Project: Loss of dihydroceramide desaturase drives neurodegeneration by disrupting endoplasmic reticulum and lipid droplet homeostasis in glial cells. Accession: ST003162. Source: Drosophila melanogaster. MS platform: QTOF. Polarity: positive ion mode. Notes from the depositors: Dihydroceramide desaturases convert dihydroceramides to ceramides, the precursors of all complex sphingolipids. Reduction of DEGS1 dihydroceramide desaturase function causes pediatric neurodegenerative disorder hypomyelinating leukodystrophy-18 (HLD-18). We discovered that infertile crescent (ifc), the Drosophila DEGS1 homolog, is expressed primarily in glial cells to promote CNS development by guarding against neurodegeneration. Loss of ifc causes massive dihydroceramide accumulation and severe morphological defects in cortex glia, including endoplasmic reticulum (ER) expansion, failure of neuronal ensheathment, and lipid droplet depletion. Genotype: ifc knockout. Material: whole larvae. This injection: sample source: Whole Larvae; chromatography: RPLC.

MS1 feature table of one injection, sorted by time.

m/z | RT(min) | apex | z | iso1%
813.694 | 23.11 | 2.6e3 | 1 | 66
926.801 | 23.11 | 2.0e3 | 1 | 67
829.667 | 23.11 | 1.3e3 | - | -
123.085 | 23.13 | 1.7e3 | - | -
834.754 | 23.15 | 3.5e3 | - | -
839.710 | 23.16 | 1.7e3 | 1 | 71
1277.352 | 23.16 | 1.6e3 | 1 | 91
835.756 | 23.17 | 2.4e3 | - | -
123.090 | 23.19 | 2.1e3 | - | -
817.667 | 23.23 | 1.8e3 | 1 | 55
880.832 | 23.24 | 5.6e3 | 1 | 60
843.684 | 23.24 | 2.9e3 | 1 | 53
893.836 | 23.24 | 2.8e3 | - | -
1291.404 | 23.24 | 2.3e3 | 1 | 98
827.709 | 23.25 | 8.4e3 | 1 | 54
801.694 | 23.25 | 6.4e3 | 1 | 53
866.815 | 23.25 | 3.6e3 | 1 | 62
906.848 | 23.25 | 8.1e3 | 1 | 60
1290.404 | 23.25 | 1.6e3 | - | -
853.801 | 23.25 | 1.3e3 | - | -
892.832 | 23.26 | 5.0e3 | - | -
918.848 | 23.26 | 4.3e3 | 1 | 66
869.699 | 23.26 | 2.9e3 | 1 | 66
889.797 | 23.27 | 1.4e3 | - | -
96.068 | 23.27 | 1.4e3 | - | -
593.443 | 23.27 | 1.2e3 | - | -
932.863 | 23.28 | 7.0e3 | 1 | 66
890.811 | 23.28 | 1.5e3 | - | -
896.721 | 23.29 | 1.6e3 | - | -
958.879 | 23.30 | 4.9e3 | 1 | 72
879.741 | 23.31 | 6.2e3 | 1 | 69
944.863 | 23.31 | 3.5e3 | 1 | 65
930.847 | 23.31 | 1.5e3 | - | -
895.714 | 23.32 | 2.7e3 | - | -
921.729 | 23.32 | 1.5e3 | - | -
905.756 | 23.33 | 4.0e3 | 1 | 62
984.894 | 23.33 | 2.5e3 | 1 | 82
916.825 | 23.33 | 1.4e3 | - | -
970.879 | 23.34 | 1.6e3 | 1 | 80
123.087 | 23.35 | 1.7e3 | - | -
927.811 | 23.36 | 1.3e3 | - | -
816.713 | 23.39 | 2.4e3 | - | -
1365.424 | 23.39 | 1.5e3 | 1 | 101
123.088 | 23.40 | 2.1e3 | - | -
815.709 | 23.41 | 4.1e3 | - | -
954.834 | 23.41 | 1.3e3 | - | -
831.683 | 23.41 | 1.3e3 | - | -
228.200 | 23.42 | 1.3e3 | - | -
836.770 | 23.44 | 5.3e3 | 1 | 74
841.725 | 23.45 | 2.1e3 | 1 | 75
862.785 | 23.48 | 2.8e3 | 1 | 84
123.086 | 23.53 | 2.0e3 | - | -
934.879 | 23.56 | 7.0e3 | 1 | 62
894.848 | 23.56 | 5.5e3 | 1 | 66
855.741 | 23.56 | 5.1e3 | 1 | 63
871.716 | 23.56 | 1.6e3 | - | -
829.725 | 23.57 | 6.0e3 | 1 | 62
946.878 | 23.57 | 4.8e3 | 1 | 74
920.863 | 23.57 | 4.4e3 | 1 | 64
845.700 | 23.57 | 1.7e3 | 1 | 67
959.883 | 23.57 | 1.3e3 | - | -
960.894 | 23.58 | 6.8e3 | 1 | 64
897.731 | 23.58 | 2.0e3 | - | -
881.757 | 23.59 | 5.6e3 | 1 | 64
986.910 | 23.60 | 5.8e3 | 1 | 76
907.772 | 23.60 | 5.7e3 | 1 | 68
972.895 | 23.60 | 3.7e3 | 1 | 69
923.747 | 23.60 | 2.1e3 | 1 | 54
929.829 | 23.60 | 1.8e3 | 1 | 75
944.858 | 23.60 | 1.3e3 | - | -
158.964 | 23.65 | 1.4e3 | - | -
843.740 | 23.69 | 1.8e3 | 1 | 66
838.785 | 23.69 | 7.9e3 | 1 | 59
712.688 | 23.69 | 1.4e3 | - | -
864.800 | 23.71 | 3.3e3 | 1 | 78
890.816 | 23.73 | 1.7e3 | - | -
230.063 | 23.74 | 1.3e3 | - | -
490.337 | 23.75 | 1.4e3 | - | -
228.198 | 23.75 | 1.3e3 | - | -
504.353 | 23.76 | 1.5e3 | - | -
639.658 | 23.83 | 1.5e3 | - | -
512.504 | 23.84 | 1.5e3 | - | -
936.894 | 23.84 | 7.3e3 | 1 | 61
922.879 | 23.84 | 4.6e3 | 1 | 56
857.756 | 23.84 | 3.3e3 | 1 | 62
962.910 | 23.85 | 3.8e3 | 1 | 70
948.895 | 23.85 | 2.5e3 | 1 | 71
974.909 | 23.85 | 2.2e3 | - | -
930.847 | 23.85 | 1.4e3 | - | -
988.926 | 23.86 | 3.3e3 | 1 | 86
910.791 | 23.86 | 1.5e3 | - | -
883.772 | 23.87 | 2.3e3 | 1 | 63
931.848 | 23.87 | 1.7e3 | - | -
648.462 | 23.87 | 1.3e3 | - | -
975.913 | 23.88 | 1.5e3 | - | -
572.488 | 23.88 | 1.4e3 | - | -
907.846 | 23.88 | 1.3e3 | - | -
138.128 | 23.89 | 1.4e3 | - | -
123.086 | 23.89 | 2.1e3 | - | -
909.787 | 23.89 | 2.0e3 | - | -
